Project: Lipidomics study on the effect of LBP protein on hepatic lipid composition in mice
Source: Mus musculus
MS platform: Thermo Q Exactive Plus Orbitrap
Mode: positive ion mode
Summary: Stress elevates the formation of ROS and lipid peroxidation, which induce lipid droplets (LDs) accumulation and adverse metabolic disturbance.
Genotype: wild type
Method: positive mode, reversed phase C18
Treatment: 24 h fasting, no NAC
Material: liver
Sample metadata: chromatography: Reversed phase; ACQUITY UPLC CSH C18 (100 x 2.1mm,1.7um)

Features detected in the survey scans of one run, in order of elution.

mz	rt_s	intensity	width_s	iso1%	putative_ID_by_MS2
944.8607	1036	2.2e7	7	68	TG 57:3, C60H110O6 [M+NH4]+
563.5380	1036	1.5e7	4	37
888.8354	1037	2.0e7	6	58
866.8138	1037	1.2e7	4	52
958.8773	1042	6.4e7	7	68	TG 58:3, C61H112O6 [M+NH4]+
906.8457	1043	2.9e8	5	62	TG 54:1, C57H108O6 [M+NH4]+
932.8613	1043	1.4e8	6	67	TG 56:2, C59H110O6 [M+NH4]+
984.8934	1043	2.8e7	7	68	TG 60:4, C63H114O6 [M+NH4]+
914.8512	1043	1.5e7	10	63
880.8287	1045	2.1e8	5	58	TG 52:0, C55H106O6 [M+NH4]+
864.8368	1051	4.0e7	5	60	C55H106O5 [M+NH4]+
920.8607	1051	1.2e7	6	64	C58H114NO6+
890.8518	1052	2.2e7	6	65	C57H112NO5+
916.8671	1052	1.7e7	6	67
838.8203	1052	1.5e7	5	59	C53H104O5 [M+NH4]+
960.8931	1056	2.9e7	6	69	C61H118NO6+
934.8770	1056	2.7e7	6	65
908.8606	1057	5.7e7	5	64	TG 54:0, C57H110O6 [M+NH4]+
986.9092	1057	2.0e7	8	69	TG 60:3, C63H116O6 [M+NH4]+
892.8686	1063	1.6e7	5	66
918.8843	1063	1.2e7	6	64	C59H116NO5+
1195.1220	1074	5.8e7	5	93
1066.9508	1074	5.0e7	8	77
1263.1835	1086	1.9e8	5	100
1151.0448	1087	1.6e7	6	82
1066.9510	1088	3.2e7	5	82
1066.9502	1095	6.8e7	5	76
1151.0447	1095	4.4e7	5	86
1137.0289	1095	1.4e7	7	86
1331.2444	1096	2.1e8	5	105
1399.3084	1106	5.6e7	5	112
1457.3509	1137	1.3e7	4	114
1525.4125	1146	5.1e7	5	118
1527.4280	1154	1.8e7	6	120
1593.4759	1156	3.3e7	6	127
1501.4133	1156	1.7e7	6	118
896.7678	1183	1.5e7	7	-
874.7838	1246	1.5e7	6	55
758.5690	1246	1.3e7	6	46	C42H81NO8P+
900.7985	1246	1.2e7	6	59
758.5684	1255	3.1e7	10	46	C42H81NO8P+
874.7835	1255	1.7e7	6	59
760.5822	1255	1.4e7	10	40
786.5992	1255	1.3e7	10	47	PC 36:2, C44H84NO8P [M+H]+
806.5680	1255	1.3e7	15	51	C46H81NO8P+
782.5681	1255	1.3e7	11	48
872.7688	1255	1.3e7	6	61
900.7987	1255	1.2e7	6	61
